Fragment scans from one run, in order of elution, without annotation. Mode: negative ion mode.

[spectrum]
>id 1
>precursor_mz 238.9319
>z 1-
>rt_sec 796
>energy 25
# MZ  norm. int.
102.9555  100
112.9839  12
158.0912  6
195.1388  17

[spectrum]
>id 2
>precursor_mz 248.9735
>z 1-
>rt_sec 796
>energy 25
# MZ  norm. int.
112.9843  2
248.9732  100

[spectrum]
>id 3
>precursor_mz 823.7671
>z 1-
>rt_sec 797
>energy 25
# MZ  norm. int.
130.8796  79
635.1697  100
720.5587  86
774.7195  91

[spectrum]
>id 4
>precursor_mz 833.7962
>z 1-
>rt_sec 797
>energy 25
# MZ  norm. int.
76.0931  42
106.0106  49
158.9751  60
227.1378  52
252.1867  45
282.2505  79
468.3288  51
572.2104  49
734.7591  58
746.5147  55
746.7623  100
758.3669  61

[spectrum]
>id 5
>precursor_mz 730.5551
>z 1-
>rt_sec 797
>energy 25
# MZ  norm. int.
78.9174  13
80.9154  100
322.9013  3
497.5659  2

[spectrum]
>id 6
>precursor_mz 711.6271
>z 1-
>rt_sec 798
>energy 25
# MZ  norm. int.
147.9235  91
250.0560  100
351.3940  98
405.8267  85
543.9368  93

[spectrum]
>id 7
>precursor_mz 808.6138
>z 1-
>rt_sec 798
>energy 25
# MZ  norm. int.
100.9323  40
115.9195  100
116.9272  3
158.9746  98

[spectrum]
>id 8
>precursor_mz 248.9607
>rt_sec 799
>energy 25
# MZ  norm. int.
112.9843  100

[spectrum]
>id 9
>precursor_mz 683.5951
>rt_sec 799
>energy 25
# MZ  norm. int.
79.1134  81
234.7309  83
487.1395  100
558.9705  87

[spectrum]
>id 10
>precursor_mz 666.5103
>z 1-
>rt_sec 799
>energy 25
# MZ  norm. int.
78.9573  17
82.9479  15
152.9948  55
192.0083  14
241.2174  100
280.2731  15
288.2923  45
351.9445  13
377.2094  45
415.9136  15
580.9616  44
666.5113  26

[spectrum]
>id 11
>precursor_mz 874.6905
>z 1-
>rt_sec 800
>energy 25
# MZ  norm. int.
85.0089  38
486.9392  50
556.1492  47
814.6848  90
874.6871  100

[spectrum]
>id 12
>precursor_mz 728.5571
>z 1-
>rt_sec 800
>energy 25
# MZ  norm. int.
78.9174  100
80.9148  3

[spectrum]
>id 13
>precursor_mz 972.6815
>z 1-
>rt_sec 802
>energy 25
# MZ  norm. int.
89.8951  2
100.9323  38
102.9556  2
115.9195  100
116.9267  3
158.9746  95
408.9009  2
465.3035  2
827.7678  2

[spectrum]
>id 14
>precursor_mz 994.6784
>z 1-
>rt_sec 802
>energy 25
# MZ  norm. int.
112.9844  100
180.9724  9

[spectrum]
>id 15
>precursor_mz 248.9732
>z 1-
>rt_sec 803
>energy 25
# MZ  norm. int.
112.9843  3
248.9731  100

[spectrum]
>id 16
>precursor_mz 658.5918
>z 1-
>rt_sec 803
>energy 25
# MZ  norm. int.
77.0636  93
89.9879  95
103.0716  89
139.1156  83
191.7792  90
203.1784  99
544.6973  100
575.3804  97

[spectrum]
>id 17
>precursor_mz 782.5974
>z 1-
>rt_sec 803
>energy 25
# MZ  norm. int.
100.9323  36
115.9194  100
116.9271  3
158.9746  100
238.9305  3
290.8747  3
306.9175  3
328.8821  2
368.0254  3

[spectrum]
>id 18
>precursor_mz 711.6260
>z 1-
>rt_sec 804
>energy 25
# MZ  norm. int.
106.8545  100
175.8403  87
224.9997  79
226.1844  80
275.1389  84
327.8569  87
532.9645  98

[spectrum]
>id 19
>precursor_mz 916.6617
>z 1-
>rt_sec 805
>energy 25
# MZ  norm. int.
102.9555  100
106.9867  3
196.9814  3
444.1422  3
452.0511  3
455.2300  4
710.5460  4

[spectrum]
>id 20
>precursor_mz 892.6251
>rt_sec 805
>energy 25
# MZ  norm. int.
78.9174  100
161.8874  2
207.7755  2
668.3470  2
770.4520  2
884.5957  2

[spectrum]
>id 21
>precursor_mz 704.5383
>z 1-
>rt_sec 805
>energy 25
# MZ  norm. int.
78.9169  8
80.9154  100
85.0002  3
92.9264  6
104.9528  3
123.9513  4
274.1419  4
296.8912  5

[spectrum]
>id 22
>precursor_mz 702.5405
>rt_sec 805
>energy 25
# MZ  norm. int.
78.9174  100
87.0569  4
111.1416  5
121.8655  4
547.8644  5
654.2043  5

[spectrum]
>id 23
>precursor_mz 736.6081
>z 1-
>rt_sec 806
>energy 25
# MZ  norm. int.
112.9843  100
125.8717  8
148.1119  8
227.8525  8
555.3680  8

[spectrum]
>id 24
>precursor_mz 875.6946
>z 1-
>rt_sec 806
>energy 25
# MZ  norm. int.
110.1208  96
153.0784  96
234.0782  99
543.6398  100
610.2531  95

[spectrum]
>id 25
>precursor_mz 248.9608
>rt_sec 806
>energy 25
# MZ  norm. int.
112.9843  100

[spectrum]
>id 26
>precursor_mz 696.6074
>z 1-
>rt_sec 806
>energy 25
# MZ  norm. int.
82.0337  100
90.0458  78
98.9564  76
128.8374  84
427.0758  93
672.9885  92

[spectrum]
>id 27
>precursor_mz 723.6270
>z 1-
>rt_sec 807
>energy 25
# MZ  norm. int.
76.1966  18
81.3289  19
97.4771  100
111.8203  23
261.7326  20
278.6317  29
391.1043  19

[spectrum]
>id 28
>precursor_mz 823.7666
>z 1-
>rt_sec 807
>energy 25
# MZ  norm. int.
98.0845  83
360.1146  100
471.1766  87
683.7238  96

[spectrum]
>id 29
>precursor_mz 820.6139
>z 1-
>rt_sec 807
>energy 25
# MZ  norm. int.
100.9325  34
115.9194  100
158.9749  96
338.2714  8
405.7512  7
788.3397  8
815.3609  8

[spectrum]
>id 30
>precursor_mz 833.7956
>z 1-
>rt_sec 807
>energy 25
# MZ  norm. int.
96.9536  40
103.9818  39
107.0162  39
112.9846  42
281.2486  52
288.8674  44
378.1227  45
473.1711  50
734.7603  66
746.7600  100

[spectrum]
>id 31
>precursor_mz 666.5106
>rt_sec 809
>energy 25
# MZ  norm. int.
97.9471  11
152.9947  49
241.2172  100
247.9531  11
288.2922  33
297.7910  12
377.2094  48
395.2214  24
422.4008  29
648.1843  13
666.5126  24

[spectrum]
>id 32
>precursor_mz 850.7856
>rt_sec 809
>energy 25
# MZ  norm. int.
85.9109  75
112.9842  93
140.0262  79
247.7617  100
379.2921  89
762.0136  93
848.8840  87

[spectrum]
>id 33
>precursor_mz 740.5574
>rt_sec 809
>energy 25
# MZ  norm. int.
78.9174  100
130.8521  7
163.8569  6
580.9067  23
627.5281  7

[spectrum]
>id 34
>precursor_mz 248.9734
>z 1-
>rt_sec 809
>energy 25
# MZ  norm. int.
112.9843  2
248.9731  100

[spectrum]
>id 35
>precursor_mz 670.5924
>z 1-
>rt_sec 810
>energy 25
# MZ  norm. int.
301.1259  96
367.2267  85
373.7554  86
520.5181  100

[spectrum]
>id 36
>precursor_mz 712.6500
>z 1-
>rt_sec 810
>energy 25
# MZ  norm. int.
161.0128  8
267.2332  12
367.3602  10
408.3811  8
410.4003  13
422.4003  16
666.6406  100

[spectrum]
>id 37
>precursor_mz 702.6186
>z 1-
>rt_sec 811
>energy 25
# MZ  norm. int.
75.0997  86
226.9657  96
279.2384  93
326.1846  88
388.4626  83
563.8306  100

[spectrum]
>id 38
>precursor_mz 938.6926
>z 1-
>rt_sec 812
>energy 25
# MZ  norm. int.
112.9843  100
126.8991  4
261.7180  5
265.0364  4
467.8249  5
508.5711  4
510.9656  4

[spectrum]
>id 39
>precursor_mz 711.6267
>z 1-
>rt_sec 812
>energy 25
# MZ  norm. int.
75.0067  40
123.8887  41
127.9746  36
149.0273  41
419.3001  49
452.4698  39
557.2367  40
665.6266  100
704.1097  49

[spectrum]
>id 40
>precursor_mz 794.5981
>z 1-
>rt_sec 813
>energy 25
# MZ  norm. int.
82.0352  5
100.9323  51
115.9195  99
116.9274  4
122.9811  4
158.9746  100
287.8556  5
421.0123  5
706.3195  4

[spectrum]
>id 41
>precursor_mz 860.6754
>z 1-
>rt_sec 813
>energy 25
# MZ  norm. int.
101.8943  20
112.9845  45
248.9601  34
800.6654  60
860.6628  100

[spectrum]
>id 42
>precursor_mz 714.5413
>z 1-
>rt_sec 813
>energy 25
# MZ  norm. int.
78.9174  100
84.1172  2
102.9548  5
213.0255  2
238.9314  5
306.9173  6

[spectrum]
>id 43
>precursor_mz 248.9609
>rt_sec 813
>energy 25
# MZ  norm. int.
112.9843  100

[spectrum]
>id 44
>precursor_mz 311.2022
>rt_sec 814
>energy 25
# MZ  norm. int.
85.0125  5
145.8483  6
146.9601  9
149.0965  17
174.9556  81
260.9515  6
262.3238  5
311.1985  100

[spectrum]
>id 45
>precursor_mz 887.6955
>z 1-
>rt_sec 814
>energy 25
# MZ  norm. int.
265.0585  31
485.3616  29
502.9970  32
580.9316  100

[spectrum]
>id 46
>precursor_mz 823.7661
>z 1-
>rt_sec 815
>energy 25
# MZ  norm. int.
90.1392  23
97.4738  56
97.4807  100
162.2146  26
249.5647  29
408.8367  28
462.4224  31

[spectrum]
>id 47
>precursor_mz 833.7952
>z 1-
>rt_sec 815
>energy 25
# MZ  norm. int.
79.9257  51
207.9585  59
281.2464  70
401.4729  55
444.0691  63
544.8907  59
734.7608  68
746.7607  100

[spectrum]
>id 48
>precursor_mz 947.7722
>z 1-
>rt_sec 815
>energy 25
# MZ  norm. int.
100.9318  31
105.1141  11
112.9837  13
115.9195  100
158.9745  78
167.1880  12
323.1187  13
576.8643  15
726.6868  13

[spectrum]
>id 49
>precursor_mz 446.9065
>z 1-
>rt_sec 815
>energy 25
# MZ  norm. int.
97.4766  16
124.5939  9
174.9554  100
185.7419  9
186.5300  13
242.9436  45
364.2226  10

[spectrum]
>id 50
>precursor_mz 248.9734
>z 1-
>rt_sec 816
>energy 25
# MZ  norm. int.
112.9843  2
248.9730  100

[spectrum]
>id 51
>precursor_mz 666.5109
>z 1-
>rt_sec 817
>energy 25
# MZ  norm. int.
78.9570  30
134.9289  11
143.8261  9
152.9949  40
182.9873  11
241.2172  100
288.2926  40
340.1106  11
377.2097  29
395.2189  17
552.2360  13
666.5037  17

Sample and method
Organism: Homo sapiens
Acquired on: Thermo Q Exactive Orbitrap
Strain: RCC4
Extract: methanol-chloroform lipid extraction
Method: negative ion mode
Medium: DMEM with 10% fetal bovine serum
Material: renal cancer cells
Genotype: STBD1 knockdown (shSTBD1)
Project: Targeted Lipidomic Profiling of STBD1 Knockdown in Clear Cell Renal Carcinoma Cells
